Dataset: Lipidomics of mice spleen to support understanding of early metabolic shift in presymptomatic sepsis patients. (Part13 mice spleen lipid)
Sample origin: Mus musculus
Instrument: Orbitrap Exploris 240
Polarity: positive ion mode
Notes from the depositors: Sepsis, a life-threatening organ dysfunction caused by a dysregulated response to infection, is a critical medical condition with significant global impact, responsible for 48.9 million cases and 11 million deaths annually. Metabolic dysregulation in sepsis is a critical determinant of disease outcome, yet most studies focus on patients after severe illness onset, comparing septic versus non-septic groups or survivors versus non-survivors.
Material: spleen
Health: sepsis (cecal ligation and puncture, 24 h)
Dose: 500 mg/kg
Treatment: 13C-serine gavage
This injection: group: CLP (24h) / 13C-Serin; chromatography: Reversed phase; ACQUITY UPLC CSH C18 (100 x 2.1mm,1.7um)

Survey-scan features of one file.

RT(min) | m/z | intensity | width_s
5.18 | 552.197 | 3.5e5 | 6
5.18 | 366.373 | 2.1e5 | 5
5.20 | 672.454 | 7.4e5 | 14
5.20 | 926.249 | 4.9e5 | 5
5.20 | 788.544 | 3.9e5 | 5
5.20 | 599.365 | 3.8e5 | 11
5.20 | 900.560 | 2.9e5 | 5
5.24 | 650.470 | 3.7e5 | 7
5.24 | 678.507 | 3.6e5 | 9
5.25 | 714.214 | 2.2e5 | 5
5.25 | 715.215 | 2.0e5 | 5
5.26 | 669.155 | 1.1e6 | 5
5.26 | 707.112 | 2.2e5 | 4
5.28 | 780.554 | 6.3e5 | 7
5.28 | 645.475 | 2.0e5 | 7
5.30 | 767.135 | 1.8e6 | 5
5.30 | 673.167 | 2.6e5 | 5
5.30 | 776.196 | 2.2e5 | 7
5.31 | 818.242 | 1.0e6 | 5
5.31 | 819.242 | 8.9e5 | 5
5.31 | 745.154 | 3.9e5 | 5
5.31 | 746.154 | 3.2e5 | 5
5.31 | 747.152 | 2.8e5 | 5
5.31 | 789.197 | 2.2e5 | 4
5.32 | 1007.301 | 2.1e5 | 5
5.33 | 701.559 | 2.1e6 | 7
5.33 | 462.147 | 1.6e6 | 7
5.33 | 445.120 | 1.1e6 | 11
5.34 | 612.200 | 1.4e6 | 7
5.34 | 795.514 | 2.7e5 | 6
5.35 | 790.559 | 1.7e6 | 7
5.35 | 773.532 | 6.4e5 | 5
5.35 | 339.289 | 2.0e5 | 6
5.35 | 337.274 | 1.9e5 | 6
5.37 | 804.554 | 1.7e6 | 12
5.37 | 808.512 | 1.2e6 | 7
5.38 | 876.550 | 2.2e5 | 5
5.40 | 426.431 | 4.3e5 | 6
5.40 | 553.895 | 2.1e5 | 7
5.42 | 940.229 | 7.1e5 | 5
5.42 | 968.260 | 5.9e5 | 5
5.42 | 611.364 | 4.9e5 | 5
5.42 | 299.062 | 3.0e5 | 9
5.42 | 926.250 | 2.6e5 | 7
5.42 | 752.539 | 2.6e5 | 5
5.42 | 556.442 | 2.4e5 | 16
5.42 | 927.251 | 2.4e5 | 7
5.43 | 684.454 | 1.2e6 | 5
5.43 | 355.070 | 9.5e5 | 5
5.43 | 712.292 | 8.9e5 | 5
5.43 | 691.172 | 6.5e5 | 5
5.43 | 671.182 | 5.8e5 | 4
5.43 | 726.304 | 5.0e5 | 5
5.43 | 577.126 | 4.1e5 | 4
5.43 | 304.300 | 2.6e5 | 76
5.43 | 955.243 | 2.6e5 | 4
5.43 | 738.373 | 2.1e5 | 5
5.44 | 202.078 | 1.9e6 | 6
5.44 | 628.195 | 4.8e5 | 49
5.44 | 203.086 | 3.5e5 | 5
5.44 | 697.253 | 2.9e5 | 5
5.44 | 711.268 | 2.8e5 | 5
5.44 | 684.257 | 2.2e5 | 5
5.44 | 954.242 | 2.1e5 | 5
5.44 | 745.261 | 2.0e5 | 22
5.45 | 704.522 | 9.3e5 | 14
5.46 | 717.230 | 8.1e5 | 5
5.47 | 716.229 | 9.9e5 | 6
5.48 | 728.523 | 3.3e5 | 9
5.48 | 419.314 | 2.7e5 | 6
5.48 | 222.112 | 1.9e5 | 75
5.49 | 427.378 | 6.6e5 | 5
5.49 | 880.585 | 4.8e5 | 7
5.49 | 449.360 | 4.6e5 | 6
5.49 | 500.467 | 4.3e5 | 5
5.51 | 472.436 | 4.6e5 | 5
5.52 | 837.620 | 4.7e5 | 7
5.53 | 752.536 | 2.4e5 | 5
5.53 | 554.175 | 2.1e5 | 72
5.54 | 876.560 | 2.0e6 | 5
5.54 | 859.533 | 5.2e5 | 5
5.54 | 834.528 | 4.1e5 | 8
5.54 | 881.515 | 3.1e5 | 5
5.54 | 599.503 | 2.9e5 | 6
5.54 | 897.482 | 2.0e5 | 6
5.55 | 804.226 | 1.2e6 | 5
5.55 | 818.242 | 1.0e6 | 5
5.55 | 767.136 | 7.8e5 | 5
5.55 | 972.163 | 1.9e5 | 5
5.56 | 754.538 | 2.3e6 | 7
5.56 | 517.903 | 1.2e6 | 6
5.56 | 783.110 | 6.9e5 | 5
5.56 | 745.154 | 4.6e5 | 5
5.56 | 746.154 | 3.7e5 | 5
5.56 | 1034.798 | 3.5e5 | 5
5.64 | 788.269 | 3.6e5 | 5
5.64 | 650.470 | 2.3e5 | 9
5.64 | 927.252 | 2.0e5 | 7
5.67 | 612.200 | 1.8e6 | 7
5.67 | 968.260 | 1.2e6 | 7
5.67 | 933.126 | 2.9e5 | 6
5.67 | 935.126 | 2.4e5 | 6
5.67 | 878.161 | 2.3e5 | 5
5.68 | 954.243 | 4.6e5 | 7
5.68 | 917.144 | 2.4e5 | 6
5.68 | 918.148 | 2.3e5 | 6
5.69 | 833.578 | 4.0e5 | 14
5.69 | 923.498 | 2.1e5 | 7
5.69 | 877.160 | 2.1e5 | 5
5.70 | 940.228 | 1.2e6 | 7
5.70 | 943.227 | 5.2e5 | 6
5.70 | 885.549 | 4.3e5 | 7
5.70 | 907.531 | 3.8e5 | 5
5.71 | 902.575 | 2.2e6 | 7
5.71 | 754.565 | 8.9e5 | 5
5.71 | 698.499 | 6.6e5 | 6
5.71 | 852.554 | 4.0e5 | 10
5.71 | 726.531 | 3.6e5 | 6
5.71 | 625.519 | 2.5e5 | 7
5.71 | 740.545 | 2.2e5 | 5
5.74 | 762.507 | 5.2e5 | 6
5.74 | 344.228 | 1.9e5 | 47
5.75 | 784.513 | 1.9e6 | 7
5.75 | 812.523 | 1.1e6 | 6
5.75 | 714.214 | 8.9e5 | 7
5.75 | 804.266 | 2.6e5 | 7
5.75 | 802.536 | 2.1e5 | 8
5.76 | 866.230 | 5.3e5 | 5
5.76 | 300.145 | 3.7e5 | 78
5.76 | 840.575 | 2.7e5 | 5
5.76 | 832.295 | 2.4e5 | 6
5.77 | 802.163 | 2.2e5 | 5
5.77 | 806.495 | 2.0e5 | 7
5.77 | 669.156 | 1.9e5 | 10
5.78 | 801.161 | 2.6e5 | 6
5.78 | 878.249 | 2.3e5 | 5
5.78 | 705.525 | 2.1e5 | 9
5.79 | 864.231 | 7.5e5 | 6
5.79 | 783.564 | 2.4e5 | 12
5.80 | 686.470 | 2.8e5 | 7
5.82 | 805.557 | 2.2e5 | 9
5.83 | 933.126 | 4.3e5 | 7
5.83 | 877.160 | 1.9e5 | 7
5.84 | 940.228 | 1.8e6 | 8
5.84 | 954.244 | 7.9e5 | 7
5.84 | 917.145 | 2.9e5 | 6
5.84 | 918.147 | 2.8e5 | 5
5.86 | 968.260 | 2.3e6 | 7
5.86 | 914.545 | 3.9e5 | 7
5.86 | 919.150 | 3.2e5 | 5
5.86 | 788.269 | 2.8e5 | 5
5.86 | 858.482 | 2.7e5 | 7
5.87 | 689.559 | 1.2e6 | 7
5.87 | 790.575 | 2.5e5 | 9
5.88 | 371.101 | 1.9e6 | 7
5.88 | 355.070 | 4.1e5 | 6
5.88 | 647.145 | 3.9e5 | 5
5.88 | 668.263 | 3.0e5 | 5
5.89 | 654.247 | 2.0e6 | 5
5.89 | 445.120 | 6.9e5 | 6
5.90 | 878.575 | 4.2e5 | 7
5.91 | 810.528 | 6.5e5 | 11
5.93 | 517.902 | 5.0e5 | 6
5.93 | 792.553 | 3.7e5 | 7
5.93 | 368.389 | 3.5e5 | 7
5.95 | 760.512 | 6.6e5 | 7
5.98 | 790.212 | 1.2e6 | 6
5.98 | 783.110 | 4.1e5 | 6
5.98 | 818.240 | 3.5e5 | 6
5.98 | 778.535 | 2.2e5 | 9
5.98 | 745.154 | 2.1e5 | 6
5.99 | 804.226 | 5.2e5 | 6
5.99 | 692.523 | 2.7e5 | 9
6.00 | 593.158 | 2.1e6 | 6
6.00 | 671.243 | 4.2e5 | 7
6.04 | 973.164 | 2.1e5 | 6
6.04 | 972.163 | 2.0e5 | 6
6.10 | 685.187 | 2.3e6 | 6
6.10 | 686.186 | 1.7e6 | 6
6.10 | 687.185 | 1.6e6 | 6
6.10 | 595.136 | 1.5e6 | 5
6.10 | 856.586 | 1.3e6 | 10
6.10 | 596.137 | 1.1e6 | 5
6.10 | 723.142 | 8.2e5 | 5
6.10 | 730.245 | 5.3e5 | 3
6.11 | 829.555 | 8.6e5 | 4
6.12 | 828.552 | 9.6e5 | 7
6.15 | 864.266 | 1.6e6 | 8
6.15 | 857.202 | 1.4e6 | 6
6.15 | 223.064 | 7.6e5 | 8
6.15 | 308.026 | 7.0e5 | 7
6.16 | 371.101 | 1.6e6 | 6
6.16 | 212.816 | 9.9e5 | 7
6.16 | 213.065 | 8.7e5 | 7
6.16 | 738.507 | 7.9e5 | 8
6.16 | 835.229 | 7.5e5 | 4
6.16 | 297.082 | 6.7e5 | 5
6.17 | 268.978 | 1.9e6 | 7
6.17 | 891.277 | 1.9e6 | 7
6.17 | 865.268 | 1.7e6 | 6
6.17 | 445.120 | 1.3e6 | 6
6.17 | 212.566 | 1.2e6 | 6
6.17 | 912.198 | 1.2e6 | 4
6.17 | 225.043 | 1.1e6 | 7
6.17 | 213.059 | 8.2e5 | 5
6.17 | 372.102 | 6.8e5 | 8
6.17 | 227.449 | 5.7e5 | 8
6.18 | 832.584 | 1.8e6 | 7
6.18 | 285.010 | 1.1e6 | 6
6.18 | 429.089 | 1.1e6 | 6
6.18 | 281.051 | 7.5e5 | 5
6.18 | 914.197 | 6.9e5 | 5
6.19 | 858.201 | 8.8e5 | 8
6.23 | 718.538 | 6.2e5 | 13
6.23 | 484.384 | 3.1e5 | 5
6.24 | 842.590 | 6.7e5 | 6
6.24 | 566.251 | 3.9e5 | 4
6.25 | 564.251 | 1.1e6 | 5
6.25 | 503.108 | 2.4e5 | 6
6.25 | 476.306 | 2.1e5 | 25
6.25 | 528.411 | 2.0e5 | 48
6.27 | 582.473 | 2.0e6 | 6
6.27 | 751.583 | 8.2e5 | 5
6.27 | 519.139 | 7.5e5 | 7
6.27 | 609.188 | 5.7e5 | 6
6.27 | 654.247 | 2.5e5 | 4
6.27 | 748.308 | 1.9e5 | 9
6.28 | 376.295 | 4.0e5 | 5
6.29 | 787.075 | 2.0e5 | 7
6.30 | 728.232 | 3.3e5 | 7
6.31 | 707.169 | 1.1e6 | 7
6.31 | 758.276 | 5.5e5 | 7
6.31 | 563.074 | 4.5e5 | 7
6.31 | 716.230 | 3.1e5 | 6
6.31 | 580.106 | 3.0e5 | 5
6.31 | 564.075 | 2.8e5 | 5
6.32 | 579.106 | 4.6e5 | 7
6.32 | 729.231 | 2.5e5 | 6
6.33 | 744.261 | 2.2e6 | 7
6.34 | 727.140 | 4.0e5 | 7
6.34 | 969.260 | 3.8e5 | 7
6.34 | 890.575 | 3.3e5 | 6
6.36 | 912.197 | 1.1e6 | 6
6.36 | 819.172 | 8.9e5 | 6
6.36 | 804.551 | 8.4e5 | 7
6.36 | 681.471 | 5.2e5 | 5
6.36 | 801.162 | 3.5e5 | 5
6.36 | 842.153 | 2.7e5 | 6
6.36 | 729.122 | 2.1e5 | 5
6.37 | 726.530 | 1.0e6 | 6
6.37 | 864.228 | 9.9e5 | 7
6.37 | 865.228 | 8.9e5 | 6
6.37 | 740.548 | 6.8e5 | 6
6.37 | 940.230 | 4.3e5 | 7
6.37 | 739.526 | 3.4e5 | 5
6.37 | 841.154 | 3.0e5 | 6
6.37 | 878.241 | 2.9e5 | 3
6.37 | 857.129 | 2.8e5 | 6
6.37 | 628.192 | 2.4e5 | 3
6.37 | 843.152 | 2.3e5 | 7
6.38 | 768.553 | 2.0e6 | 7
6.38 | 968.260 | 3.8e5 | 7
6.38 | 970.259 | 3.2e5 | 7
6.38 | 810.602 | 3.0e5 | 7
6.39 | 987.216 | 3.4e5 | 11
6.39 | 786.528 | 2.7e5 | 10
6.39 | 866.523 | 2.2e5 | 8
6.41 | 986.216 | 2.9e5 | 11
6.41 | 714.507 | 2.5e5 | 8
6.42 | 450.431 | 7.8e5 | 7
6.45 | 856.585 | 6.1e5 | 9
6.47 | 522.150 | 1.2e6 | 7
6.47 | 560.903 | 2.2e5 | 7
6.48 | 654.247 | 4.6e5 | 5
6.48 | 788.232 | 2.8e5 | 4
6.48 | 789.233 | 2.7e5 | 3
6.49 | 760.201 | 1.0e6 | 7
6.49 | 892.258 | 3.9e5 | 7
6.52 | 671.242 | 2.0e5 | 6
6.53 | 593.158 | 2.7e5 | 7
6.53 | 804.253 | 2.7e5 | 4
6.53 | 690.183 | 2.1e5 | 7
6.53 | 660.489 | 2.1e5 | 3
6.54 | 728.230 | 2.0e6 | 7
6.54 | 727.235 | 2.4e5 | 8
6.54 | 786.503 | 2.0e5 | 4
6.55 | 758.276 | 1.8e6 | 7
6.55 | 774.252 | 2.5e5 | 7
6.55 | 523.097 | 2.5e5 | 5
6.55 | 746.221 | 2.1e5 | 5
6.55 | 228.105 | 2.0e5 | 60
6.56 | 563.074 | 1.6e6 | 6
6.56 | 769.141 | 4.7e5 | 7
6.57 | 651.145 | 1.7e6 | 6
6.57 | 579.106 | 1.5e6 | 6
6.57 | 655.195 | 7.1e5 | 6
6.57 | 612.164 | 3.7e5 | 7
6.57 | 476.004 | 2.9e5 | 6
6.58 | 716.229 | 1.5e6 | 7
6.58 | 376.395 | 6.2e5 | 3
6.58 | 871.569 | 5.6e5 | 9
6.58 | 475.003 | 5.0e5 | 6
6.58 | 684.203 | 3.0e5 | 10
6.58 | 791.122 | 2.3e5 | 6
6.60 | 792.577 | 8.9e5 | 5
6.60 | 689.184 | 5.8e5 | 8
6.60 | 775.549 | 4.8e5 | 8
6.60 | 339.289 | 3.0e5 | 9
6.60 | 888.594 | 2.6e5 | 9
6.60 | 709.209 | 2.6e5 | 8
6.60 | 686.556 | 2.4e5 | 3
6.60 | 459.362 | 2.1e5 | 6
6.60 | 616.463 | 2.1e5 | 23
6.60 | 477.001 | 1.9e5 | 7
6.61 | 786.529 | 3.1e5 | 12
6.62 | 912.197 | 1.5e6 | 22
6.62 | 798.527 | 1.3e6 | 7
6.62 | 738.507 | 7.8e5 | 7
6.62 | 812.545 | 5.9e5 | 7
6.62 | 741.560 | 4.9e5 | 6
6.62 | 970.259 | 3.3e5 | 7
6.62 | 914.613 | 2.1e5 | 5
6.63 | 968.260 | 5.9e5 | 6
6.63 | 740.559 | 5.9e5 | 14
6.63 | 732.544 | 3.4e5 | 10
6.63 | 966.259 | 3.2e5 | 3
6.63 | 569.541 | 3.2e5 | 5
6.63 | 956.238 | 2.6e5 | 4
6.63 | 801.538 | 2.3e5 | 5
6.63 | 772.550 | 2.2e5 | 7
6.63 | 715.511 | 1.9e5 | 10
6.64 | 842.590 | 5.4e5 | 7
6.64 | 836.543 | 4.1e5 | 8
6.64 | 338.342 | 3.2e5 | 8
6.64 | 778.536 | 2.3e5 | 8
6.65 | 730.537 | 2.3e6 | 9
6.65 | 706.539 | 1.2e6 | 6
6.65 | 379.014 | 9.0e5 | 3
6.65 | 659.993 | 4.7e5 | 8
6.65 | 780.510 | 3.2e5 | 6
6.65 | 627.535 | 2.4e5 | 8
6.66 | 758.559 | 1.1e6 | 8
6.66 | 718.581 | 4.8e5 | 5
6.66 | 746.513 | 4.3e5 | 7
6.66 | 422.762 | 4.0e5 | 5
6.66 | 785.579 | 3.4e5 | 11
6.66 | 214.918 | 3.3e5 | 10
6.66 | 776.556 | 2.9e5 | 8
6.66 | 786.603 | 2.7e5 | 7
6.66 | 502.293 | 2.5e5 | 5
6.66 | 439.997 | 2.1e5 | 7
6.67 | 719.542 | 4.4e5 | 7
6.67 | 331.248 | 4.1e5 | 11
6.67 | 391.778 | 3.9e5 | 3
6.67 | 769.555 | 3.2e5 | 8
6.67 | 468.389 | 2.7e5 | 62
6.68 | 858.601 | 1.4e6 | 8
6.68 | 718.536 | 5.7e5 | 8
6.68 | 714.506 | 4.2e5 | 10
6.68 | 770.530 | 3.9e5 | 6
6.69 | 904.591 | 1.5e6 | 6
6.69 | 731.541 | 1.0e6 | 8
6.69 | 824.542 | 4.2e5 | 7
6.69 | 690.543 | 4.1e5 | 8
6.69 | 753.525 | 3.6e5 | 3
6.69 | 752.521 | 3.3e5 | 10
6.69 | 887.564 | 2.8e5 | 5
6.69 | 715.555 | 2.7e5 | 7
6.69 | 909.548 | 2.4e5 | 6
6.69 | 798.566 | 2.3e5 | 5
6.69 | 736.584 | 2.3e5 | 6
6.69 | 789.529 | 2.0e5 | 14
6.70 | 722.548 | 1.8e6 | 5
6.70 | 730.030 | 1.5e6 | 3
6.70 | 716.559 | 1.1e6 | 8
6.70 | 696.498 | 9.8e5 | 6
6.70 | 802.491 | 8.9e5 | 5
6.70 | 1000.270 | 4.9e5 | 7
6.70 | 659.490 | 4.0e5 | 9
6.70 | 440.358 | 2.9e5 | 14
6.70 | 383.331 | 2.3e5 | 8
6.70 | 816.544 | 2.2e5 | 5
6.72 | 780.554 | 1.0e6 | 8
6.72 | 1074.834 | 2.6e5 | 3
6.72 | 986.217 | 2.5e5 | 8
6.72 | 242.121 | 2.2e5 | 31
6.73 | 1406.143 | 1.7e6 | 4
6.73 | 1067.339 | 3.2e5 | 3
6.73 | 236.168 | 3.1e5 | 7
6.74 | 203.086 | 7.7e5 | 11
6.74 | 388.254 | 2.5e5 | 62
6.74 | 782.528 | 1.9e5 | 7
6.75 | 774.545 | 4.1e5 | 9
6.75 | 813.532 | 3.1e5 | 4
6.75 | 274.274 | 2.2e5 | 61
6.75 | 520.333 | 2.2e5 | 13
6.75 | 906.313 | 2.1e5 | 13
6.75 | 558.421 | 1.9e5 | 16
6.76 | 787.527 | 9.0e5 | 8
6.76 | 371.241 | 5.4e5 | 16
